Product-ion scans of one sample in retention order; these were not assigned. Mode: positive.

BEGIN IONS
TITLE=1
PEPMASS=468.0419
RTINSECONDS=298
176.8728 14
208.0111 9
250.0268 100
267.9720 3
267.9848 7
327.0057 5
370.0699 34
END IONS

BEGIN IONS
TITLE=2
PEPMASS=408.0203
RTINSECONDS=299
146.0579 100
192.0727 25
208.0139 26
230.9601 45
236.0866 9
250.0421 28
251.0271 80
287.9782 30
END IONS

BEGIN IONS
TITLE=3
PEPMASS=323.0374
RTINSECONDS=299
94.9290 10
97.0642 4
111.0450 1
160.9005 100
176.8751 44
230.1375 18
END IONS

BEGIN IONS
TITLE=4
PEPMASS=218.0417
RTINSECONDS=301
70.0650 4
84.0752 4
85.0275 40
88.0396 22
93.0510 14
102.0628 5
110.0716 100
128.0601 11
132.0777 5
145.0752 52
END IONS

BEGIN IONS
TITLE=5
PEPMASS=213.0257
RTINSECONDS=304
43.0164 10
70.0615 13
84.0435 41
85.0301 19
94.0644 66
95.0586 20
109.0443 21
110.0693 26
111.0568 16
122.0602 100
136.0574 23
140.0737 45
158.1129 32
168.0679 33
END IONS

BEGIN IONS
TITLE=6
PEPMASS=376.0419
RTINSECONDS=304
85.0292 2
113.0240 6
116.0744 6
131.0295 8
144.0446 5
162.0538 100
164.1134 5
200.1039 13
END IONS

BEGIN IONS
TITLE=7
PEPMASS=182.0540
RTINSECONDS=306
56.0507 9
91.0540 100
95.0491 28
99.9822 6
107.0518 3
119.0498 53
123.0417 32
123.0502 19
123.0902 6
136.0768 30
END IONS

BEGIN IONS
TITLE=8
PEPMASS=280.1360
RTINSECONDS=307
57.0705 8
72.0793 5
108.0586 8
114.0911 7
130.0464 5
149.0242 100
150.0263 86
161.0708 10
198.1138 11
201.0502 24
202.0468 32
216.1238 33
244.1070 7
256.3036 7
END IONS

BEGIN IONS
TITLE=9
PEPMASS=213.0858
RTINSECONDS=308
82.9951 16
83.0587 16
84.0439 63
84.0781 22
85.0258 33
94.0620 32
108.0513 14
110.0710 83
111.0518 35
122.0586 90
123.0886 10
130.0480 15
140.0671 26
168.0695 100
END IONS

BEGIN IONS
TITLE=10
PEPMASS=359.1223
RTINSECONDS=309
117.0703 8
120.0849 8
126.0680 12
127.1026 9
132.0811 9
166.0885 10
229.1179 8
240.1086 6
264.1222 13
264.1318 4
280.1099 26
292.1106 22
310.1336 5
359.1240 100
END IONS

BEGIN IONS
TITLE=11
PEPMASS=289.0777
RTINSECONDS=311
70.0292 7
85.0268 7
109.0716 25
112.0850 13
122.0567 13
127.0313 4
130.0481 100
159.0545 5
168.0625 54
171.0545 10
230.1389 6
271.1484 7
END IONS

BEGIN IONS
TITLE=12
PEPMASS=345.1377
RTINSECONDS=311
85.0261 10
96.0511 87
106.0375 23
123.0646 25
183.0659 60
268.0846 36
268.0998 100
END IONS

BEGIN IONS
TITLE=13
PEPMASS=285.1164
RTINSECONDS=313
70.0633 24
95.0547 23
95.0588 9
110.0699 100
111.0482 5
112.0877 20
118.0880 5
123.0498 11
123.0616 32
156.0720 54
168.0635 46
END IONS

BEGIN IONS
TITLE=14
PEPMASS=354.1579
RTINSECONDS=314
58.0654 4
59.0737 11
76.0749 100
154.0805 5
285.9010 17
END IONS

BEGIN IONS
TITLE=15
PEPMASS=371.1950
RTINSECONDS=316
55.0528 2
76.0761 23
83.0480 2
101.0597 4
111.0435 7
129.0553 13
184.0918 100
192.0663 2
193.0928 1
200.0557 1
201.1172 2
228.0787 21
245.1054 23
END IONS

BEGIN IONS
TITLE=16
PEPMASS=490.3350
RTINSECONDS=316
184.0882 5
228.0773 21
293.2117 12
490.3395 100
END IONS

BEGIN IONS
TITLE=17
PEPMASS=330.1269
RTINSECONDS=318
46.0662 4
76.0751 11
97.0757 26
98.9843 59
109.0735 41
137.0730 8
150.0508 60
166.0951 30
166.1032 17
201.1041 47
210.0834 100
270.0898 65
END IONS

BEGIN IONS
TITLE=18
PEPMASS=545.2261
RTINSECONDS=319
128.9512 3
469.3118 29
545.2228 100
END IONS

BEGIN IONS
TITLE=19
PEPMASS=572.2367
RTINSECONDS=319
390.0538 13
545.1536 2
545.2299 11
572.2357 100
END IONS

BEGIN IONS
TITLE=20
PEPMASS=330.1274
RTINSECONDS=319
97.0749 20
98.9850 49
143.0312 100
166.0991 53
182.0785 91
192.0721 26
208.1072 22
222.1171 14
269.1091 15
269.1281 20
270.0965 73
286.1446 23
294.1261 11
330.1263 28
END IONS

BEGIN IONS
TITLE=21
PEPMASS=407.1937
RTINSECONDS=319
84.0784 11
156.0755 18
183.0815 14
198.1097 13
205.0647 10
223.1086 11
247.0079 11
248.0046 26
325.1200 23
343.1495 4
407.1911 100
END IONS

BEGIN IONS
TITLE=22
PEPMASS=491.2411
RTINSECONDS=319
164.0362 21
192.0748 8
211.0920 6
251.1074 25
312.1135 57
431.1616 42
491.2385 100
END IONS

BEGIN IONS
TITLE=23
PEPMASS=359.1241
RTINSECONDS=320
128.9511 15
143.0322 3
160.0732 4
189.0935 3
204.0577 8
221.0755 3
222.0711 9
234.9088 5
239.0991 4
279.0894 4
280.1230 1
341.1102 11
341.1227 3
359.1285 100
END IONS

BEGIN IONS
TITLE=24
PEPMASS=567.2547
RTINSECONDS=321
72.0820 7
114.0940 6
118.0932 12
160.0986 10
164.1048 14
200.1308 19
270.1102 4
372.1397 26
390.1521 100
390.1771 22
408.1718 50
433.2051 23
567.2525 36
END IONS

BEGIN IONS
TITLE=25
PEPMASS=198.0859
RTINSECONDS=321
69.0427 4
70.0637 61
74.0068 12
82.0655 14
85.0332 5
88.0199 12
112.0511 13
124.0861 25
130.0528 9
136.0382 7
152.0820 29
152.1030 9
163.0982 10
198.0897 100
END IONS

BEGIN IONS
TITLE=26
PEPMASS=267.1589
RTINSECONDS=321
70.0638 3
96.0447 13
98.9827 13
130.0856 15
150.0593 8
159.1136 8
162.9961 16
180.0190 22
192.0550 100
204.0999 21
223.1044 14
END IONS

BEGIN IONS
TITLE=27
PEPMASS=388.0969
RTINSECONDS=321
71.0824 3
101.0602 8
111.0425 14
129.0551 26
209.0202 3
209.1248 5
224.0666 2
226.0439 16
266.9907 4
268.0560 100
280.1208 4
355.0866 6
386.1231 7
386.1374 3
END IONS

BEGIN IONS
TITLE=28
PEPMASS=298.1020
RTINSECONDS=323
95.0600 28
114.0932 12
119.0142 23
123.0472 7
150.1031 14
164.0792 14
194.0899 9
218.0964 10
225.1088 10
249.9891 37
265.0120 14
266.0211 58
266.0363 7
282.0535 100
END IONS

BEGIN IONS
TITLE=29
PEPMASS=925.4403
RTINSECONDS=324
399.2402 2
925.4479 100
END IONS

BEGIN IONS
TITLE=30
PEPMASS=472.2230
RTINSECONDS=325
85.0261 6
112.0759 10
159.0313 8
165.0904 100
213.1244 14
214.1095 7
232.1192 16
261.1499 35
279.1601 35
310.1632 6
310.1826 8
352.1923 54
436.2155 40
454.1401 10
END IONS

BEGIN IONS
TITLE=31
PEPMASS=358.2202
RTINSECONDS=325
85.0286 12
95.0539 12
119.0134 14
119.0831 11
128.9527 100
133.1018 3
234.9215 47
281.1447 13
341.1045 14
END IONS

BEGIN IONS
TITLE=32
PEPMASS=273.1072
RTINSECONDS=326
62.9804 4
70.0603 1
81.0433 4
95.0587 2
123.0535 44
128.9521 100
141.0657 26
END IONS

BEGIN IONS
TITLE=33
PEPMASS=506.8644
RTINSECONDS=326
128.9531 10
340.8723 6
340.8891 3
342.8907 12
380.8748 100
END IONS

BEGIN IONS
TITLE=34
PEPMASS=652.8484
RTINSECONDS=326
128.9493 3
128.9541 6
413.8530 9
413.8705 10
446.8514 85
486.7986 8
486.8321 36
528.8259 11
528.8530 100
END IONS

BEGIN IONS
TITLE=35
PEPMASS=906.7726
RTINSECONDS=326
429.1009 11
486.8374 15
528.8509 27
658.7666 74
658.7867 100
661.2928 11
698.7650 4
764.7412 8
780.7608 46
780.8201 8
862.7188 12
862.7752 72
862.8060 44
END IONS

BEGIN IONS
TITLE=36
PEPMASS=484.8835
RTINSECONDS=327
128.9525 18
234.9157 11
276.9077 2
292.9565 2
340.8847 100
380.8695 8
380.8913 7
422.8845 5
457.1595 2
457.1783 1
END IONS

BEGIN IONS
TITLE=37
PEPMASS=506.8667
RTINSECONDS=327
128.9530 15
234.9135 3
274.9148 6
302.9064 3
316.9198 10
340.8842 38
341.9004 4
342.8937 12
380.8774 100
462.8832 5
END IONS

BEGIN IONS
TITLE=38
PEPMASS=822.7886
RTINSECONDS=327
128.9548 6
316.9244 11
356.9179 27
592.8081 100
605.7987 22
606.7927 7
655.8859 7
658.7747 76
678.7761 13
740.7709 42
740.8041 24
740.8264 15
804.7625 26
822.7821 29
END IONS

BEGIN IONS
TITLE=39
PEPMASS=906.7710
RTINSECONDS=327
605.8029 6
658.7776 39
659.2668 4
659.8002 6
660.7917 3
661.3047 9
680.8568 3
731.7462 6
740.8050 4
780.7818 31
846.7484 10
846.7803 3
862.6956 3
862.7787 100
END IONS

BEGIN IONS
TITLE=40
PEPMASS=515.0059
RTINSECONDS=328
104.9909 15
128.9526 5
186.9947 72
268.9993 100
END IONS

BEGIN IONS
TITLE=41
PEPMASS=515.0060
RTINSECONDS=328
104.9914 15
186.9955 74
268.9996 100
END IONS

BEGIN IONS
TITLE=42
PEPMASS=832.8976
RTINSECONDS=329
268.9995 6
292.9591 17
374.9621 17
456.9702 34
504.8920 13
538.9734 54
586.8926 63
620.9734 25
668.8981 100
702.9771 6
709.9015 6
750.8986 43
808.9509 5
832.9066 3
END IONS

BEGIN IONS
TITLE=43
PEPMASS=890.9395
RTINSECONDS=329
268.9999 10
374.9637 4
456.9680 7
480.9269 8
538.9728 25
562.9310 29
620.9803 28
644.9373 78
685.9424 5
702.9733 20
726.9431 100
767.9568 12
784.9865 10
808.9474 45
END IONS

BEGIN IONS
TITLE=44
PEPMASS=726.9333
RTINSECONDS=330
128.9523 4
186.9947 5
234.9205 1
268.9988 42
292.9569 3
316.9219 24
351.0043 8
398.9250 55
433.0068 36
480.9294 100
515.0045 7
562.9321 78
644.9340 14
668.9128 1
END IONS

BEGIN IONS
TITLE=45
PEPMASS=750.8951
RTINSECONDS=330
128.9515 5
316.9193 6
340.0472 7
341.0527 4
398.9246 10
422.8899 12
423.0520 6
480.9279 17
504.8872 60
505.0590 4
562.9300 17
586.8910 100
644.9348 6
668.8977 27
END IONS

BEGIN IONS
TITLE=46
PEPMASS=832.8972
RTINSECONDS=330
268.9996 28
351.0042 5
422.8862 3
433.0050 53
504.8903 14
505.0587 2
515.0078 38
586.8909 63
668.8989 100
709.8934 5
709.9249 3
750.9042 57
751.4028 3
832.9035 6
END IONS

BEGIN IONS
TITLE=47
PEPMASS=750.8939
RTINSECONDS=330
128.9533 7
176.0397 4
292.9611 4
340.0501 13
341.0529 7
422.8870 16
504.0555 5
504.8892 72
505.0567 10
545.8891 5
586.8940 100
627.9012 5
668.8990 36
692.8582 4
END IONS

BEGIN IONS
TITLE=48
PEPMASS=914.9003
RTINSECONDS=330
269.0009 12
292.9616 10
374.9632 11
456.9695 26
538.9736 86
586.8951 17
587.0630 16
620.9725 100
668.8990 51
702.9750 77
750.8979 89
784.9832 31
791.9005 11
832.9046 80
END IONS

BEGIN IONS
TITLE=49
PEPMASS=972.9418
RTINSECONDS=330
268.9993 12
538.9780 8
620.9744 23
644.9366 24
702.9779 36
726.9395 58
767.9471 10
784.9806 42
808.9432 100
849.9493 32
850.4490 8
866.9841 19
890.9482 92
972.9500 11
END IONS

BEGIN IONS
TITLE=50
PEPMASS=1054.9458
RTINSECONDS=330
268.9988 6
515.0085 11
597.0066 6
644.9326 6
679.0160 20
726.9386 13
808.9438 36
843.0235 16
890.9463 84
931.9589 30
972.9518 100
973.4548 6
1013.9554 11
1054.9547 26
END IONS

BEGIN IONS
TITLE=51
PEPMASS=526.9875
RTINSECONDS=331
104.9915 29
128.9528 26
186.9944 46
187.9997 1
268.9998 36
270.0020 1
292.9609 100
293.9657 3
350.9957 1
374.9656 29
375.9657 1
433.0043 2
456.9684 22
END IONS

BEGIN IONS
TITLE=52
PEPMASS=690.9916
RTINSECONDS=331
104.9907 21
128.9516 4
186.9947 64
268.9983 100
270.0043 3
292.9605 18
351.0038 3
374.9655 16
433.0069 13
456.9680 36
538.9697 72
539.9776 4
620.9731 79
621.9852 5
END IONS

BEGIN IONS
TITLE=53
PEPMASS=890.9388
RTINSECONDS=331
186.9943 4
268.9984 17
292.9616 3
480.9295 10
538.9739 3
562.9318 30
620.9741 3
644.9363 81
685.9410 4
726.9423 100
727.4506 4
767.9454 19
768.4421 5
808.9466 50
END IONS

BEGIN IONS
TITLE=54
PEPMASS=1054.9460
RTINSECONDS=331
269.0008 10
702.9803 8
726.9398 16
784.9888 21
808.9426 42
849.9527 10
866.9880 29
890.9510 100
931.9567 32
948.9922 14
972.9563 100
973.4573 10
1013.9532 11
1054.9607 29
END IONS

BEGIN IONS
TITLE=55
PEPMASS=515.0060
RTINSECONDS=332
104.9919 17
186.9958 74
269.0006 100
END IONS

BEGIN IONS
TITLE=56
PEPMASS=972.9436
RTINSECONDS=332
268.9994 9
480.9288 5
562.9324 12
644.9369 33
726.9427 53
767.9444 11
808.9469 100
809.4556 4
849.9509 26
850.4521 9
890.9498 75
891.4533 6
931.9548 5
972.9576 11
END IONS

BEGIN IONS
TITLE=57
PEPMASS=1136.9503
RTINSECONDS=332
268.9980 6
808.9507 14
866.9882 11
890.9542 31
931.9555 7
948.9944 16
972.9543 83
1013.9660 26
1014.4568 10
1030.9933 11
1054.9623 100
1055.4603 10
1095.9569 18
1136.9611 36
END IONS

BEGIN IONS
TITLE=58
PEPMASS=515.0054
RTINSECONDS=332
104.9917 15
186.9955 72
269.0004 100
END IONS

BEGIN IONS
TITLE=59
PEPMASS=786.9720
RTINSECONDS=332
186.9946 11
268.9990 60
292.9608 8
316.9212 7
398.9264 23
458.9719 6
480.9295 70
496.9597 12
540.9780 11
562.9325 100
578.9636 11
622.9748 6
644.9380 92
726.9419 8
END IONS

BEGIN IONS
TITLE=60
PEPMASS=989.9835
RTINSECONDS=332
186.9951 10
268.9994 100
433.0046 49
480.9269 24
515.0085 36
562.9294 41
644.9354 43
702.9748 15
726.9360 10
743.9800 11
784.9848 36
825.9863 22
866.9844 22
948.9980 18
END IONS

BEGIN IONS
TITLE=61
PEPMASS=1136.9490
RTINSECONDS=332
268.9980 7
808.9390 14
866.9831 12
890.9523 34
948.9904 22
972.9568 96
1013.9504 27
1014.4580 9
1030.9974 12
1054.9556 100
1055.4641 13
1095.9580 20
1096.4551 8
1136.9589 44
END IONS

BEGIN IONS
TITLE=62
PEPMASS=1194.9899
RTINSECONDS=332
433.0044 4
515.0110 12
597.0151 4
679.0199 7
761.0195 5
784.9836 5
843.0226 16
866.9866 18
925.0334 6
948.9924 41
1007.0323 11
1030.9955 100
1113.0033 52
1194.9945 11
END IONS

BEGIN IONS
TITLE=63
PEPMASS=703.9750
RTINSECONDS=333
128.9529 15
186.9945 24
269.0001 100
292.9618 76
293.9640 35
351.0030 15
374.9622 33
375.9673 32
433.0060 68
456.9671 26
457.9720 36
515.0089 16
539.9719 21
668.8998 13
END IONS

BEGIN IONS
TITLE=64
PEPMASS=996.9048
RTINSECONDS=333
268.9989 14
351.0022 6
433.0098 50
515.0107 100
597.0146 23
668.9030 8
679.0176 10
750.9035 22
832.9067 52
873.9120 10
914.9122 57
915.3906 3
955.9119 7
996.9003 13
END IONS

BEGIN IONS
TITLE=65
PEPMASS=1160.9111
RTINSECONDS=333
268.9983 7
750.9058 10
832.9039 21
914.9078 30
955.9246 5
996.9132 71
1037.9105 7
1038.4158 6
1078.9142 98
1078.9738 9
1079.4181 5
1119.9224 29
1120.4165 5
1160.9220 100
END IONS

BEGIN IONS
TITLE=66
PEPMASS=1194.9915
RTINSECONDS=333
433.0036 4
515.0103 8
597.0175 4
679.0158 4
761.0275 3
784.9799 5
843.0259 13
866.9856 20
925.0238 4
948.9902 41
1007.0301 9
1030.9940 100
1113.0034 55
1194.9958 11
END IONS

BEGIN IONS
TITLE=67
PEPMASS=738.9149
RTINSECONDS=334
104.9925 2
128.9528 3
186.9951 8
268.9995 100
292.9594 2
328.0368 2
329.0442 1
351.0013 18
433.0057 84
493.0462 1
515.0090 18
692.8574 1
END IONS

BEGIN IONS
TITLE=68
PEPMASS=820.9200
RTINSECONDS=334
128.9525 14
186.9961 17
268.9994 33
292.9595 11
316.9193 13
480.9311 21
562.9266 48
615.9203 13
644.9363 100
656.9139 26
685.9363 11
697.9246 28
726.9331 21
738.9152 14
END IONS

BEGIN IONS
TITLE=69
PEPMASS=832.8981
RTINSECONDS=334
269.0042 5
292.9586 6
422.8835 6
504.8861 11
574.9200 3
586.8919 56
615.9105 5
644.9518 4
656.9175 10
668.8979 100
697.9265 8
709.9119 3
750.9039 45
832.8937 5
END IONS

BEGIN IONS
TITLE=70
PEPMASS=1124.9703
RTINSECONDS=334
269.0004 18
433.0081 9
832.9037 12
837.9667 8
878.9682 18
919.9736 37
920.4735 9
960.9763 78
961.4725 24
1001.9807 100
1002.4665 35
1042.9808 51
1043.4742 24
1083.9810 17
END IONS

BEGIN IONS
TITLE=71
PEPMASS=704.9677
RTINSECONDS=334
128.9540 7
292.9638 20
294.9698 8
316.9264 36
332.9550 8
374.9674 7
376.9762 7
398.9309 76
414.9614 8
456.9729 5
458.9791 8
480.9351 100
496.9691 13
562.9401 48
END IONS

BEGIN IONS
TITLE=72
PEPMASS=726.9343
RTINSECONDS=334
128.9523 9
186.9941 4
234.9215 1
268.9998 7
292.9590 7
316.9234 24
398.9266 56
414.9537 2
480.9311 100
496.9620 2
562.9337 63
644.9344 13
668.8931 4
692.8579 1
END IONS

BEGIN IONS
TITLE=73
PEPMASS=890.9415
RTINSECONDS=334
268.9993 18
292.9619 16
374.9628 14
456.9676 27
480.9285 10
538.9709 41
562.9321 31
620.9715 19
644.9373 79
685.9406 13
726.9423 100
767.9422 22
808.9482 47
890.9386 9
END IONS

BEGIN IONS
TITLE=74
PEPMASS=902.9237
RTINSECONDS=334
186.9933 16
269.0000 33
644.9350 48
685.9384 19
697.9161 42
726.9427 94
738.9222 96
739.4268 16
767.9410 40
779.9232 100
780.4324 40
808.9507 61
820.9301 68
821.4258 24
END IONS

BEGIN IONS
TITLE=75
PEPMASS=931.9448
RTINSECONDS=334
268.9977 31
433.0096 37
515.0105 100
597.0137 74
679.0145 59
726.9427 33
761.0123 16
767.9475 63
768.4391 10
808.9493 69
809.4440 19
843.0214 13
849.9484 33
850.4575 10
END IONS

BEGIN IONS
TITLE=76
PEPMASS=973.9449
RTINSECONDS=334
268.9964 16
538.9720 21
620.9769 48
702.9775 79
726.9365 10
727.9381 15
784.9821 100
809.9447 49
820.9263 19
850.9462 13
861.9329 34
866.9802 48
891.9500 34
902.9336 19
END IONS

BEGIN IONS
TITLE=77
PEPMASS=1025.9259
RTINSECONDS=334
268.9992 9
779.9164 15
809.9311 9
820.9160 29
821.4387 15
861.9261 81
862.4326 26
891.9418 17
902.9352 100
903.4338 34
943.9370 91
944.4402 31
984.9313 34
985.4448 18
END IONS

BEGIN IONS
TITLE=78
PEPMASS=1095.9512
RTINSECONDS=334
620.9703 11
702.9806 31
784.9799 54
866.9874 88
890.9485 26
931.9510 56
932.4484 13
948.9817 48
972.9532 79
973.4548 27
1013.9586 100
1014.4569 36
1054.9580 40
1055.4551 14
END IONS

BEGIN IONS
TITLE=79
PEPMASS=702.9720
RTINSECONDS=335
104.9910 3
128.9527 8
186.9950 9
268.9996 14
292.9615 100
374.9651 58
456.9686 56
480.9253 2
538.9713 31
562.9358 5
620.9731 4
644.9349 12
645.9434 1
702.9789 2
END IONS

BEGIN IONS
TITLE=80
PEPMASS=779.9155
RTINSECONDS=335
128.9520 12
186.9935 7
268.9974 23
292.9606 100
374.9627 53
456.9652 67
480.9289 5
538.9707 33
562.9300 11
615.9208 5
644.9340 19
656.9208 4
702.9857 4
726.9435 28
END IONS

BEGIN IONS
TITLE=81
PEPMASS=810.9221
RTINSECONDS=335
269.0000 12
438.9219 9
504.8788 12
520.9226 11
562.9310 15
564.9366 17
586.8968 99
602.9283 29
646.9443 28
668.9020 100
684.9252 24
709.9061 9
728.9511 13
750.8956 29
END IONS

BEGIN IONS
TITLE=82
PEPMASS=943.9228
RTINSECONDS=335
269.0000 16
433.0070 45
515.0106 100
597.0120 85
679.0172 56
738.9210 13
761.0141 23
779.9269 28
820.9261 34
821.4235 11
843.0169 20
861.9384 29
862.4279 8
902.9268 7
END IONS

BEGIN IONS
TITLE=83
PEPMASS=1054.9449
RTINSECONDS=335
268.9997 11
702.9730 11
726.9407 14
784.9836 25
808.9476 38
866.9887 37
890.9494 93
931.9531 36
932.4516 14
948.9842 16
972.9501 100
973.4503 11
1013.9578 11
1054.9536 24
END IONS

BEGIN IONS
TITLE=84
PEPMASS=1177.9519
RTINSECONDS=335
808.9479 11
890.9523 48
931.9563 26
972.9547 66
973.4583 13
1013.9648 42
1014.4581 23
1054.9634 88
1055.4536 17
1055.4847 8
1095.9641 100
1096.4664 37
1136.9611 49
1137.4678 21
END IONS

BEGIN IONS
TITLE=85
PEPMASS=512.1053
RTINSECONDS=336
104.9904 1
125.0207 11
128.9530 4
147.0018 25
184.0944 78
229.0069 30
266.0965 2
288.0746 3
311.0112 100
393.0145 4
422.8889 4
424.8862 2
446.8477 3
504.9029 1
END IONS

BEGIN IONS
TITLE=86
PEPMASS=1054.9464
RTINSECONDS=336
515.0114 23
597.0161 11
679.0187 37
726.9427 14
761.0207 18
808.9473 42
843.0244 32
849.9536 14
890.9480 90
931.9579 40
932.4467 11
972.9559 100
973.4603 11
1013.9678 13
END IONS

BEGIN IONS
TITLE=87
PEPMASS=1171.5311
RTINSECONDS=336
515.0123 29
679.0137 28
680.0184 17
761.0234 20
762.0155 17
843.0236 81
844.0258 94
890.9525 37
925.0347 28
926.0377 41
931.9540 17
972.9634 20
1007.0379 38
1008.0366 100
END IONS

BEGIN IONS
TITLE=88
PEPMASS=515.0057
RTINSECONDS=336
104.9916 17
186.9957 75
269.0004 100
END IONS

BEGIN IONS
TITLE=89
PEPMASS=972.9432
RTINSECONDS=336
268.9994 10
562.9310 6
644.9379 22
726.9435 54
767.9427 12
768.4432 4
808.9468 100
809.4592 5
849.9548 31
850.4543 12
890.9504 76
891.4537 7
931.9529 3
972.9471 9
END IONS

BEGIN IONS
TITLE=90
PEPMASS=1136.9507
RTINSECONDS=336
808.9435 11
866.9868 13
890.9483 30
931.9527 12
948.9895 24
972.9560 77
1013.9495 30
1014.4549 10
1031.0024 11
1054.9565 100
1055.4573 10
1095.9594 21
1096.4680 9
1136.9637 35
END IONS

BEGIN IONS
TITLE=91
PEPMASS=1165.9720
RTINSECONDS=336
268.9978 14
919.9738 15
960.9775 45
961.4795 14
972.9515 28
1001.9770 71
1002.4748 40
1013.9525 11
1042.9801 100
1043.4816 38
1054.9574 36
1083.9811 74
1084.4686 24
1095.9766 11
END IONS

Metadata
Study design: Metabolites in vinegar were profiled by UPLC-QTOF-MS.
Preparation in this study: UPLC-QTOF-MS of vinegar, positive mode.
This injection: method: positive mode UPLC-QTOF; run type: pooled QC
Dataset: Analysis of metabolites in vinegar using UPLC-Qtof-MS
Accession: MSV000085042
